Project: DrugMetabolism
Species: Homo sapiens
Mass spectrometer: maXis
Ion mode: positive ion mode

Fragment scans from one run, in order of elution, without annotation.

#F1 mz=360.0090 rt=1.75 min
Main peaks, > 15 %: 163.073 | Other peaks, ≤ 15 %: 243.136	221.039	268.779	313.870	149.059	110.105	200.996	253.088	333.219	285.122	261.962	204.100	358.187	313.174	326.105	245.114

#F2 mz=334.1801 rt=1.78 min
Main peaks, > 15 %: 149.058	150.062 | Other peaks, ≤ 15 %: 105.028	187.106	252.118	151.094	175.082	221.088	253.058	149.013

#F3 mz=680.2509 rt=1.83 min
Main peaks, > 15 %: 365.138	337.105	366.138	338.107 | Other peaks, ≤ 15 %: 367.141	143.066	365.076	395.098	521.181	459.072	162.069	609.897	117.045	220.773	584.048	145.073	326.061	511.020	462.207	535.014	345.253	447.088	513.210	527.037	538.948

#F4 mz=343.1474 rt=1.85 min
Main peaks, > 15 %: 163.074	164.075	105.027 | Other peaks, ≤ 15 %: 132.067	183.109	340.056	253.990	262.136	210.073	211.952	263.122	241.212	285.248	320.164	230.118	166.056	301.036	301.138	309.147	208.998	200.134	271.110	313.059	226.047	284.136	118.030	185.089	196.071	331.220	326.139

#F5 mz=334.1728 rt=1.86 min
Main peaks, > 15 %: 149.058	150.063 | Other peaks, ≤ 15 %: 221.092	130.050	316.167	307.058	213.159	222.100	105.029	173.085	272.158	183.203	151.065	151.096	215.139

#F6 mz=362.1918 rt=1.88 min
Main peaks, > 15 %: 163.072 | Other peaks, ≤ 15 %: 105.025	316.118	357.904	132.093	158.081	140.067	360.152	181.074	257.149	140.042	187.032	231.080	345.099	323.661	359.728	255.130	257.082	250.063	275.057	90.939	164.073	173.080	254.188	161.070	163.147	232.073	250.083	318.994	339.927	360.365	273.074	287.061	263.080	343.173

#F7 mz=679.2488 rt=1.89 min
Main peaks, > 15 %: 365.137	337.106	366.136 | Other peaks, ≤ 15 %: 338.109	143.066	444.143	548.122	637.597	493.162	365.205	620.474	315.203	336.234	677.196

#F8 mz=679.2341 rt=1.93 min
Main peaks, > 15 %: 365.138	337.104	366.140	338.108 | Other peaks, ≤ 15 %: 186.081	203.091	185.081	279.947	544.603	367.146	373.012	149.057	349.087	365.203	240.084	497.155	410.159	518.397	568.126	639.910	660.295	525.111	533.204	85.024	221.090	337.063	501.165	677.235	225.029	421.156	539.188	664.538	162.072	292.141	339.120	369.089

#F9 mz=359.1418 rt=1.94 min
Main peaks, > 15 %: 163.074	164.078 | Other peaks, ≤ 15 %: 247.131	105.031	343.103	272.032	245.098	242.122	155.067	247.941	184.077	249.087	205.040	243.097	177.099	241.119	244.084	239.138	250.118	357.201	109.075	207.111	283.007	357.125	151.059	212.100	241.191	310.143	339.158	106.036	319.031	193.148	221.131	268.106	271.137	293.103

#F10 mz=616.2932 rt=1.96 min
Main peaks, > 15 %: 540.009	616.295	337.108	573.295	572.309	245.935	477.993	253.047	395.954	248.921	287.948	393.971	269.909 | Other peaks, ≤ 15 %: 475.995	493.099	351.965	536.110	407.095	495.987	613.253	156.073	398.671	402.085	455.958	467.196	553.612	212.906	274.927	365.131	459.093	614.040	614.687	357.114	371.968	538.002	600.138

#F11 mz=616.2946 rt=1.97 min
Main peaks, > 15 %: 616.292	540.008	329.961	337.105	246.921	572.291	289.944	243.942	614.195	573.299	302.098	483.998	457.991	291.078	365.140	494.000	247.932	390.039	613.238	269.942	426.133	330.173	355.703	213.127	371.115	478.195	598.202	373.169 | Other peaks, ≤ 15 %: 278.108	486.163	565.549	398.139	554.241	387.006	510.206	560.228

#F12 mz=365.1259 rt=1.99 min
Main peaks, > 15 %: 142.042	346.128	363.167	290.037	320.161	170.046	204.072	231.095	200.083	243.119	319.074	114.102	170.064	269.100	230.088	318.132	331.097	345.105	213.126	220.122	249.036	190.098	222.109	288.203	304.131	322.988	340.897	175.119	195.074	199.090	205.083	227.087	306.995	324.152	337.174	84.036

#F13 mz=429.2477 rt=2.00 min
Main peaks, > 15 %: 429.250	412.208	81.031 | Other peaks, ≤ 15 %: 183.065	427.313	347.657	403.653	414.759	300.035	329.093	228.069	339.150	118.090	241.142	391.163	191.113	271.126	316.174	392.084	209.111	263.101	294.029	387.231	392.216	125.055	133.061	282.094	282.128	316.099	317.161	427.178	114.090	155.074	255.062	363.102	383.652

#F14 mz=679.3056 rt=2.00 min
Main peaks, > 15 %: 365.137	337.105	366.134 | Other peaks, ≤ 15 %: 203.089	155.071	143.070	367.150	338.109	85.024	339.110	279.142	185.065	255.135	415.128	407.144	639.180	367.247	459.142	522.190	350.124	386.025	455.165	473.163	404.164	487.076	221.102	409.175	463.080	475.493	536.214	325.141	420.496	450.701	470.975	539.117	409.149

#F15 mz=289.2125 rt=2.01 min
Main peaks, > 15 %: 289.212 | Other peaks, ≤ 15 %: 171.111	205.151	187.146	130.084	143.113	271.195	121.021	178.077	274.098	234.059	131.044	168.057	129.097	205.116	250.095	84.077	172.114	253.126	140.071	222.050	229.049	268.127	122.058	214.145	124.107	189.127	198.054	240.140	249.073	114.123	139.070	248.131	268.004

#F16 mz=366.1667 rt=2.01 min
Main peaks, > 15 %: 142.047	346.140	320.163	364.181	359.148	364.227	253.123	143.051	239.054	129.054	134.093	321.024	321.147	297.001	320.073	350.868	350.107	296.127	301.159	265.132	286.088	360.061	177.080	219.112	282.178	320.200	114.051	217.084	172.073	339.219	218.073	257.129	277.124	304.172	339.115	116.068

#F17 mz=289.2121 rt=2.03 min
Main peaks, > 15 %: 289.213 | Other peaks, ≤ 15 %: 130.083	271.200	246.115	271.075	183.023	187.142	225.127	212.068	173.134	270.056	273.104	123.068	179.076	248.132	272.170	93.066	272.090	257.154	268.107	272.079	282.171	286.122	187.064	166.087	252.054	172.109	206.163	221.088	175.074	203.073	213.100	222.058	85.097	129.137	153.051

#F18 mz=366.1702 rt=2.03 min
Main peaks, > 15 %: 366.173	364.186	243.099	200.113	142.053	350.147	364.133	137.054	130.092 | Other peaks, ≤ 15 %: 143.055	235.118	270.149	241.120	285.117	320.156	318.142	352.101	253.104	255.073	301.199	364.225	152.052	128.103	229.045	144.050	199.104	222.157	325.128	140.059	205.084	261.093	308.155	133.063	359.173	167.072	302.825

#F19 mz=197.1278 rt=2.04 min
Main peaks, > 15 %: 134.093	197.127 | Other peaks, ≤ 15 %: 121.099	135.099	84.075	179.083	131.085	188.000	105.029	169.049	190.984	185.976	174.980	181.080	126.050	129.102	137.115	153.101	185.048	158.009	117.051

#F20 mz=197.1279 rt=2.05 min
Main peaks, > 15 %: 197.129	134.093 | Other peaks, ≤ 15 %: 84.076	180.109	130.085	129.106	131.026	150.066	151.122	152.067	138.087	151.035	175.076	140.945	167.078	95.046

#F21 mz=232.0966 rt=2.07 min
Main peaks, > 15 %: 232.097 | Other peaks, ≤ 15 %: 197.114	195.083	224.117	129.101	196.129	209.067	151.976	198.972	208.012	186.090	117.073	136.044	215.001	215.024	138.046	148.069	188.066	189.054	95.012	131.078	207.968	158.958	197.008

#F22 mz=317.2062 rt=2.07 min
Main peaks, > 15 %: 149.058	150.062	317.207 | Other peaks, ≤ 15 %: 172.131	105.028	229.156	173.134	315.145	284.116	257.115	218.025	252.062	259.055	315.687	111.116	136.070	154.116	262.061	190.105	163.069	283.131

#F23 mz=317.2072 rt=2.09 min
Main peaks, > 15 %: 149.058	150.062	317.208 | Other peaks, ≤ 15 %: 172.129	105.031	201.125	219.133	151.060	227.122	273.134	132.053	160.092	269.093	221.070	300.043	125.052	173.130	140.077	254.092	186.038	255.209	277.090	120.079	304.132	161.017	206.060	273.043

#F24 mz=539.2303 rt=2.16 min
Main peaks, > 15 %: 539.231	337.105	338.109 | Other peaks, ≤ 15 %: 225.109	537.255	334.654	536.205	358.667	149.060	363.176	359.127	388.143	203.048	182.077	537.173	537.558	537.111	320.142	340.198	365.134	537.724	398.126	424.062	456.123	253.044	384.692	447.667	500.183	536.273	110.067	351.176	399.089	536.321	278.108	282.146	422.133

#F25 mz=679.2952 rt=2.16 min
Main peaks, > 15 %: 365.135	337.107	366.140	279.142	143.067 | Other peaks, ≤ 15 %: 203.091	676.236	221.105	243.133	451.171	85.024	662.221	368.105	144.068	261.136	338.108	469.178	484.173	367.138	339.116	281.145	326.123	365.412	490.126	207.011	662.116	181.056	240.036	286.134	539.159	276.958	528.198	166.080	183.071	252.044	337.182

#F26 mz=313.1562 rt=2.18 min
Main peaks, > 15 %: 149.058	313.156 | Other peaks, ≤ 15 %: 120.078	197.128	200.048	268.146	218.145	263.150	221.078	309.917	311.140	147.079	292.056	137.051	295.092	199.085	176.068	226.058	269.191	289.126	306.128

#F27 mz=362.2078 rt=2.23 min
Main peaks, > 15 %: 283.062	163.075	362.206	325.071	233.046	326.078	284.063	163.035	137.021	219.154	161.056	315.177	105.041	301.070	360.143	181.050	243.134	320.127	347.167	164.078	200.155	344.148	167.075	171.035	231.116	284.118	345.198 | Other peaks, ≤ 15 %: 191.034	360.215	159.090	186.128	265.045	285.078	354.163	245.140	182.076

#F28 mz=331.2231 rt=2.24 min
Main peaks, > 15 %: 149.057	331.222 | Other peaks, ≤ 15 %: 186.147	150.064	168.133	105.029	120.078	86.090	151.094	173.122	329.130	170.113	230.097	237.151	137.054	329.168	187.147	122.083	238.106	159.977	297.185	258.127	266.113	116.071	218.094	321.688

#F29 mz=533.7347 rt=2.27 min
Main peaks, > 15 %: 181.131	533.738	284.161	532.225	209.129	381.123	285.167	341.055	325.071	343.081	283.060	428.145	304.130	473.151 | Other peaks, ≤ 15 %: 531.197	337.112	526.219	323.174	414.229	203.103	182.132	271.113	377.194	496.213	517.123	532.143	362.214	496.166	288.168	383.163	519.245	255.080	480.210	255.114	301.073	481.114

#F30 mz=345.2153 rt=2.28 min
Main peaks, > 15 %: 163.072	185.079	200.139	186.123	153.050	228.136	327.205	343.160	183.110	201.142	231.168	264.092 | Other peaks, ≤ 15 %: 154.057	282.182	214.118	311.087	164.076	86.093	170.058	190.090	343.127	213.066	204.101	125.057	187.117	282.131	334.686	137.055	208.039	221.141	326.094	151.073	160.085	172.070	235.044	342.186
